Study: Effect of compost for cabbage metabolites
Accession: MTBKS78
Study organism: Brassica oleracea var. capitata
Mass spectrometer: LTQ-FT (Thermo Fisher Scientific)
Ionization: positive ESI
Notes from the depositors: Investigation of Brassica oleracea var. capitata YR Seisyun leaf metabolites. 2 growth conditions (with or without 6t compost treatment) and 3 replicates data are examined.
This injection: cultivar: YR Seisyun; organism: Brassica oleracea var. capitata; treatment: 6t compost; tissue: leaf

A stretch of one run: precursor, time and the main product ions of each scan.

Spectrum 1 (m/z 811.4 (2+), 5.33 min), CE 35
(1222.6,509)
(1221.6,685)
(1166.5,277)
(1165.6,1124)
(1164.6,1631)
(1066.5,409)
(1065.5,693)
(995.5,213)
(994.4,383)
(802.1,249)
(801.5,309)
(794.1,517)
(793.1,626)
(788.7,1270)
(787.9,928)
(737.5,1536)
(736.6,10000)
(727.6,377)
(723.4,263)
(722.6,1175)
(680.9,754)
(680.1,4924)
(666.1,1237)
(538.3,231)
(456.2,231)
(308.3,294)

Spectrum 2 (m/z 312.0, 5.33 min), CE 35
(284.1,10000)
(282.9,819)
(269.9,5303)
(249.1,460)
(248.0,3206)
(247.0,973)
(245.9,5557)
(244.0,213)
(242.1,219)
(227.0,260)
(211.1,673)
(210.1,410)
(206.0,999)
(204.0,1659)
(182.1,224)
(179.1,223)
(177.0,444)

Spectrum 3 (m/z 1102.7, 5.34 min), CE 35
(1084.6,2119)
(1083.6,2267)
(1074.4,219)
(1073.5,261)
(1044.4,905)
(1043.4,1689)
(989.5,299)
(988.5,438)
(971.6,487)
(970.5,448)
(893.5,270)
(892.4,792)
(891.4,484)
(834.4,252)
(745.2,349)
(666.3,3491)
(665.3,10000)
(648.3,1176)
(647.3,2607)
(632.3,295)
(608.4,433)
(607.2,765)
(598.4,416)
(514.3,344)
(504.2,570)
(486.2,1599)
(485.2,2242)
(391.3,369)
(372.2,246)
(357.3,211)
(339.2,612)

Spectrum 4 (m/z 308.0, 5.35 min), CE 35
(280.0,10000)
(266.0,5322)
(245.1,1354)
(244.1,8354)
(209.0,790)
(208.1,696)
(202.0,2937)
(180.1,220)
(175.0,710)

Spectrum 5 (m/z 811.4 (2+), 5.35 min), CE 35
(1359.7,256)
(1223.3,218)
(1222.5,1004)
(1221.6,699)
(1166.6,565)
(1165.6,1868)
(1164.6,1803)
(1066.5,917)
(1065.5,667)
(995.5,380)
(994.4,435)
(801.9,493)
(794.0,894)
(793.2,891)
(789.1,952)
(788.2,2303)
(737.2,10000)
(736.5,6431)
(728.6,457)
(727.7,611)
(723.6,605)
(722.7,1877)
(680.5,5532)
(679.8,1910)
(667.0,548)
(666.2,1584)
(626.3,243)
(538.3,328)
(456.2,217)
(308.3,350)

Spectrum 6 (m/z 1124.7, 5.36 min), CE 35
(1106.7,2451)
(1105.7,2094)
(1096.8,338)
(1095.6,363)
(1066.6,10000)
(1065.7,9321)
(1038.6,353)
(1037.7,316)
(995.7,632)
(994.7,801)
(863.6,232)

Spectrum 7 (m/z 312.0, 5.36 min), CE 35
(283.9,10000)
(269.9,5591)
(249.1,472)
(248.0,2937)
(247.1,997)
(246.0,5879)
(244.1,211)
(242.0,204)
(226.8,249)
(218.0,212)
(211.0,767)
(210.1,499)
(209.2,341)
(208.1,262)
(205.9,977)
(204.0,2129)
(182.0,244)
(179.1,235)
(177.0,558)

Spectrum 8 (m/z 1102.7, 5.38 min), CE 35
(1084.6,2646)
(1083.6,2159)
(1073.3,274)
(1044.4,977)
(1043.4,1378)
(989.5,495)
(971.4,402)
(893.4,448)
(892.4,1067)
(891.4,530)
(876.4,224)
(875.4,227)
(874.5,227)
(859.3,242)
(834.4,347)
(666.3,4297)
(665.3,10000)
(648.3,1432)
(647.3,2225)
(646.6,255)
(632.3,309)
(608.3,657)
(607.3,801)
(598.3,435)
(537.4,238)
(514.2,332)
(486.3,1527)
(485.3,1559)
(391.3,266)
(357.2,280)
(339.2,910)

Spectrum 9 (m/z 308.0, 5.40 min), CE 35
(280.1,10000)
(265.9,4829)
(245.1,1234)
(244.1,8730)
(237.9,267)
(223.1,207)
(209.1,891)
(208.1,651)
(202.0,2729)
(180.1,269)
(175.0,862)

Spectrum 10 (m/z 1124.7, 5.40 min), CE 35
(1106.6,2485)
(1105.7,1353)
(1096.7,269)
(1095.7,281)
(1066.6,10000)
(1065.6,6465)
(1038.7,345)
(995.5,729)
(994.5,578)
(864.6,238)
(863.4,223)

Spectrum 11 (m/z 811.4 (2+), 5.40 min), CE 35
(1223.8,275)
(1222.7,1035)
(1166.7,396)
(1165.6,1484)
(1164.6,1047)
(1066.7,540)
(1065.5,756)
(995.5,424)
(994.4,277)
(802.1,510)
(794.0,1149)
(793.4,620)
(788.5,1654)
(779.9,202)
(737.5,3586)
(736.7,10000)
(728.2,493)
(723.7,255)
(722.8,1146)
(681.0,1254)
(680.2,5508)
(671.9,213)
(667.1,652)
(666.2,1562)
(538.3,231)
(456.2,221)
(439.1,465)
(308.3,349)

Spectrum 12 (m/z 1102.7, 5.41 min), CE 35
(1084.7,3762)
(1083.6,1798)
(1074.3,401)
(1044.5,2372)
(1043.4,1368)
(989.5,589)
(971.4,234)
(970.7,451)
(893.5,803)
(892.4,1064)
(891.5,684)
(859.0,339)
(835.4,421)
(834.5,365)
(666.4,6978)
(665.2,10000)
(648.3,2202)
(647.3,3105)
(632.3,363)
(619.4,296)
(608.4,508)
(607.4,1231)
(599.5,268)
(537.3,271)
(536.4,228)
(514.3,419)
(504.3,516)
(487.1,506)
(486.2,1272)
(485.3,2515)
(391.3,596)
(372.3,314)
(357.3,252)
(339.1,819)

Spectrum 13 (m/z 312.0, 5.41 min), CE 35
(284.0,10000)
(283.0,1643)
(282.1,234)
(270.1,4890)
(269.2,665)
(249.2,464)
(248.0,3240)
(247.1,1655)
(246.1,5195)
(245.2,676)
(242.1,315)
(227.0,262)
(211.1,692)
(210.1,495)
(209.1,493)
(208.2,359)
(206.0,724)
(205.1,241)
(203.9,2291)
(179.1,216)
(177.1,662)

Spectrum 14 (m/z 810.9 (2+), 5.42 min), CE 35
(1222.5,330)
(1221.6,797)
(1165.5,889)
(1164.5,1830)
(1066.5,408)
(1065.6,793)
(994.5,270)
(801.5,248)
(794.0,380)
(793.2,1025)
(788.9,427)
(788.0,1742)
(737.4,808)
(736.6,10000)
(727.7,371)
(722.5,1475)
(680.9,406)
(680.0,5044)
(666.4,715)
(665.8,721)
(538.2,284)
(456.2,244)
(439.1,302)
(308.2,217)

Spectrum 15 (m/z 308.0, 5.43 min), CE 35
(280.0,10000)
(265.9,5200)
(245.1,1304)
(244.0,8301)
(238.1,280)
(222.9,220)
(209.1,894)
(208.1,783)
(202.0,2661)
(175.2,908)

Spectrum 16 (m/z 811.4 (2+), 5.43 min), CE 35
(1222.6,453)
(1221.7,589)
(1166.6,276)
(1165.6,1298)
(1164.5,1487)
(1066.5,359)
(1065.5,665)
(995.5,207)
(994.6,406)
(801.8,493)
(793.5,1045)
(788.9,292)
(788.2,1912)
(737.5,2119)
(736.6,10000)
(728.4,269)
(727.6,387)
(723.1,848)
(722.5,545)
(681.0,634)
(680.1,4509)
(671.2,200)
(666.5,610)
(665.8,722)
(456.3,235)
(308.1,279)

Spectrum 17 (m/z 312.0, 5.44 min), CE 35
(284.1,10000)
(283.2,1227)
(270.0,5083)
(269.1,411)
(249.1,378)
(248.0,3101)
(247.1,1235)
(246.0,5752)
(245.3,555)
(242.1,269)
(211.1,740)
(210.1,509)
(209.1,366)
(208.2,292)
(205.9,934)
(204.0,2133)
(182.0,222)
(179.1,256)
(177.1,662)

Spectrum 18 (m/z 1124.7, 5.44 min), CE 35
(1106.7,2468)
(1105.6,717)
(1096.7,435)
(1066.7,10000)
(1065.7,3267)
(1038.6,365)
(995.6,500)
(994.7,309)

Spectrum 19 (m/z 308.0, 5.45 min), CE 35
(280.0,10000)
(265.9,5596)
(245.2,1134)
(244.1,8257)
(238.0,249)
(222.9,267)
(216.1,203)
(209.0,756)
(208.1,851)
(202.0,2837)
(180.0,321)
(175.1,690)

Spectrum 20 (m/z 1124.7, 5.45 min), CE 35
(1106.6,2510)
(1105.7,2146)
(1096.8,333)
(1095.7,327)
(1066.7,10000)
(1065.7,8320)
(1038.6,379)
(1037.6,274)
(995.6,666)
(994.6,581)
(863.5,228)

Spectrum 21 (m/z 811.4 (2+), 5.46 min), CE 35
(1222.6,546)
(1221.6,561)
(1166.6,293)
(1165.6,1040)
(1164.6,1371)
(1066.5,341)
(1065.6,648)
(995.5,210)
(994.4,343)
(801.8,402)
(794.1,493)
(793.3,473)
(788.6,1102)
(787.9,880)
(737.5,1383)
(736.7,10000)
(728.6,212)
(727.6,450)
(723.1,835)
(722.4,567)
(681.0,783)
(680.1,4775)
(666.2,1078)
(308.2,221)

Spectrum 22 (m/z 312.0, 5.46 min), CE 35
(284.0,10000)
(269.9,5269)
(249.1,452)
(248.0,2649)
(247.1,1131)
(246.1,5405)
(245.3,364)
(242.1,263)
(227.0,260)
(211.2,600)
(210.1,492)
(209.2,278)
(208.1,322)
(206.1,885)
(204.0,1849)
(179.0,277)
(177.0,403)

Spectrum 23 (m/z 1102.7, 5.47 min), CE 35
(1084.6,2333)
(1083.6,2169)
(1073.6,293)
(1044.5,1010)
(1043.4,1682)
(988.9,332)
(971.4,389)
(970.5,522)
(893.4,379)
(892.4,904)
(891.4,590)
(875.3,276)
(874.5,267)
(834.4,288)
(745.5,228)
(666.2,3203)
(665.3,10000)
(648.4,1008)
(647.3,3262)
(637.3,251)
(632.2,372)
(608.4,258)
(607.2,904)
(598.3,298)
(536.4,291)
(514.3,259)
(504.3,433)
(486.3,1753)
(485.4,2312)
(391.3,332)
(372.1,356)
(339.1,816)

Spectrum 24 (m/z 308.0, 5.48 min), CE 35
(280.0,10000)
(265.9,4990)
(245.1,1125)
(244.0,8452)
(238.0,225)
(222.9,233)
(216.0,238)
(209.2,1071)
(208.0,626)
(202.0,2482)
(180.2,308)
(175.1,886)

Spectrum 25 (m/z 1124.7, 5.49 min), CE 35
(1106.7,2157)
(1105.7,2313)
(1096.7,346)
(1095.6,292)
(1066.6,9053)
(1065.7,10000)
(1038.7,310)
(1037.7,378)
(995.7,595)
(994.6,734)
(863.5,289)

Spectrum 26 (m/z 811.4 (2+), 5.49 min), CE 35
(1358.7,287)
(1223.6,290)
(1222.7,953)
(1221.6,943)
(1166.6,482)
(1165.6,1635)
(1164.6,2468)
(1067.5,238)
(1066.5,620)
(1065.5,1068)
(995.5,237)
(994.5,589)
(801.7,582)
(793.7,898)
(792.9,697)
(789.0,742)
(788.1,2781)
(780.4,298)
(737.0,10000)
(736.4,7705)
(728.6,223)
(727.8,630)
(723.0,1683)
(722.4,696)
(681.5,201)
(680.9,1078)
(680.1,7817)
(666.5,1322)
(665.9,1235)
(555.3,239)
(538.4,272)
(456.3,292)
(439.1,266)
(308.2,355)

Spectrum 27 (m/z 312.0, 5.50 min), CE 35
(284.1,10000)
(283.1,1650)
(282.0,214)
(270.0,5708)
(269.1,527)
(249.1,514)
(248.1,3250)
(247.2,1674)
(246.2,5566)
(245.3,416)
(242.0,240)
(227.0,280)
(211.1,719)
(210.1,537)
(209.1,323)
(208.2,303)
(206.1,815)
(205.0,232)
(204.0,1941)
(182.1,268)
(179.0,350)
(176.9,659)

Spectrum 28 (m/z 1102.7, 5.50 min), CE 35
(1084.6,3596)
(1083.7,2544)
(1074.5,342)
(1073.5,241)
(1044.5,1659)
(1043.5,1316)
(989.5,417)
(988.5,298)
(971.5,660)
(970.5,595)
(893.3,534)
(892.3,1364)
(891.3,651)
(834.4,289)
(746.1,390)
(730.4,237)
(666.4,5122)
(665.3,10000)
(648.4,2069)
(647.3,3137)
(633.4,228)
(632.3,304)
(608.4,416)
(607.3,1268)
(599.4,217)
(598.4,555)
(504.2,447)
(487.3,320)
(486.3,1981)
(485.3,2637)
(391.3,360)
(372.2,293)
(357.2,243)
(339.1,824)

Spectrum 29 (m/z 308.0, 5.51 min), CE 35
(280.0,10000)
(266.0,5771)
(245.0,1307)
(244.0,8945)
(238.1,259)
(223.0,306)
(216.1,208)
(209.1,872)
(208.1,754)
(202.0,3169)
(180.1,267)
(175.1,815)

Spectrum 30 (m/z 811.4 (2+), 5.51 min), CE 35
(1359.8,205)
(1223.6,273)
(1222.6,789)
(1221.7,516)
(1166.7,499)
(1165.6,1760)
(1164.5,1669)
(1066.6,840)
(1065.5,645)
(1038.6,238)
(994.4,398)
(802.1,966)
(794.0,1512)
(793.3,801)
(788.5,1678)
(787.9,371)
(737.9,1087)
(737.0,10000)
(736.3,3152)
(728.7,363)
(727.8,468)
(723.6,468)
(722.7,1289)
(681.4,416)
(680.6,3628)
(679.9,2722)
(671.5,214)
(667.0,473)
(666.2,1655)
(555.6,207)
(456.1,234)
(308.2,201)

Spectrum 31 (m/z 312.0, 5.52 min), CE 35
(283.9,10000)
(282.1,269)
(270.0,5112)
(269.0,617)
(249.1,359)
(248.1,2744)
(247.1,1857)
(246.1,5703)
(245.2,587)
(242.0,253)
(227.1,255)
(211.2,608)
(210.2,537)
(209.2,322)
(208.2,203)
(206.0,940)
(205.0,202)
(204.0,1759)
(182.1,269)
(179.0,296)
(177.0,516)

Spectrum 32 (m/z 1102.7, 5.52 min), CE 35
(1084.5,2751)
(1083.5,2240)
(1074.6,316)
(1044.5,1072)
(1043.4,1194)
(988.5,416)
(971.6,509)
(970.4,553)
(893.4,340)
(892.4,1230)
(891.5,755)
(834.5,358)
(833.7,348)
(746.4,210)
(745.5,267)
(666.4,3933)
(665.3,10000)
(648.4,1180)
(647.3,2781)
(632.4,312)
(608.2,238)
(607.2,1166)
(598.3,316)
(536.3,253)
(514.2,229)
(504.2,479)
(486.3,1658)
(485.2,2389)
(391.3,288)
(372.2,232)
(339.3,555)

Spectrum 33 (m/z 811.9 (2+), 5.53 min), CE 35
(1223.6,381)
(1222.6,746)
(1221.7,418)
(1167.7,229)
(1166.6,781)
(1165.6,1738)
(1164.7,864)
(1067.4,251)
(1066.5,841)
(1065.4,393)
(995.5,451)
(994.5,248)
(802.3,638)
(793.9,1488)
(789.5,495)
(788.5,2515)
(737.5,4514)
(736.8,10000)
(728.1,782)
(723.6,694)
(722.9,1310)
(681.0,2238)
(680.3,5215)
(667.1,497)
(666.2,1118)
(308.2,268)

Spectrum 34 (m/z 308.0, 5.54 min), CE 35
(280.0,10000)
(265.9,5820)
(245.1,1407)
(244.0,8984)
(237.9,226)
(222.9,220)
(209.1,823)
(208.1,684)
(202.0,2776)
(180.1,262)
(175.0,853)

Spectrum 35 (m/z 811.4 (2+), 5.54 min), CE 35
(1223.6,257)
(1222.7,611)
(1221.6,452)
(1166.6,467)
(1165.5,1351)
(1164.5,1382)
(1066.5,435)
(1065.4,621)
(995.7,256)
(994.5,478)
(802.0,412)
(794.2,638)
(793.2,714)
(789.0,323)
(788.3,2400)
(737.5,2302)
(736.6,10000)
(728.0,583)
(723.6,357)
(722.7,1090)
(681.0,994)
(680.1,4814)
(667.1,518)
(666.1,1083)
(456.3,212)
(308.2,268)

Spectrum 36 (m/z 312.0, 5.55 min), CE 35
(284.0,10000)
(283.2,1000)
(270.0,5332)
(249.2,281)
(248.1,2754)
(247.1,1096)
(246.0,5024)
(242.0,345)
(226.9,206)
(211.1,410)
(210.1,461)
(209.1,224)
(208.2,254)
(206.1,974)
(204.0,1929)
(179.0,273)
(177.1,455)

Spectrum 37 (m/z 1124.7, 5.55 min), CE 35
(1106.7,2452)
(1105.7,2075)
(1096.7,320)
(1095.6,363)
(1066.6,9219)
(1065.7,10000)
(1038.7,376)
(1037.7,310)
(995.6,732)
(994.7,824)

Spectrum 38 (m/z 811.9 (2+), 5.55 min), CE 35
(1223.6,419)
(1222.7,527)
(1221.8,406)
(1166.6,846)
(1165.6,1403)
(1164.8,1026)
(1067.5,285)
(1066.6,684)
(1065.5,353)
(995.5,311)
(994.5,231)
(802.2,691)
(794.5,258)
(793.7,991)
(789.0,1307)
(788.4,1376)
(737.6,3972)
(736.9,10000)
(729.1,220)
(728.2,400)
(723.7,550)
(722.8,911)
(680.7,4917)
(680.0,1660)
(667.0,550)
(666.3,1116)

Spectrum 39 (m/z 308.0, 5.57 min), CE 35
(280.1,10000)
(265.9,5029)
(245.2,1100)
(244.1,8706)
(238.0,309)
(216.1,248)
(209.1,936)
(208.1,784)
(202.0,2844)
(180.1,264)
(175.0,869)

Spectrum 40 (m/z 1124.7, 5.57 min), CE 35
(1106.7,2404)
(1105.6,1499)
(1096.7,372)
(1095.6,391)
(1066.7,10000)
(1065.7,7476)
(1038.8,416)
(1037.8,214)
(995.6,757)
(994.6,665)
(863.5,225)
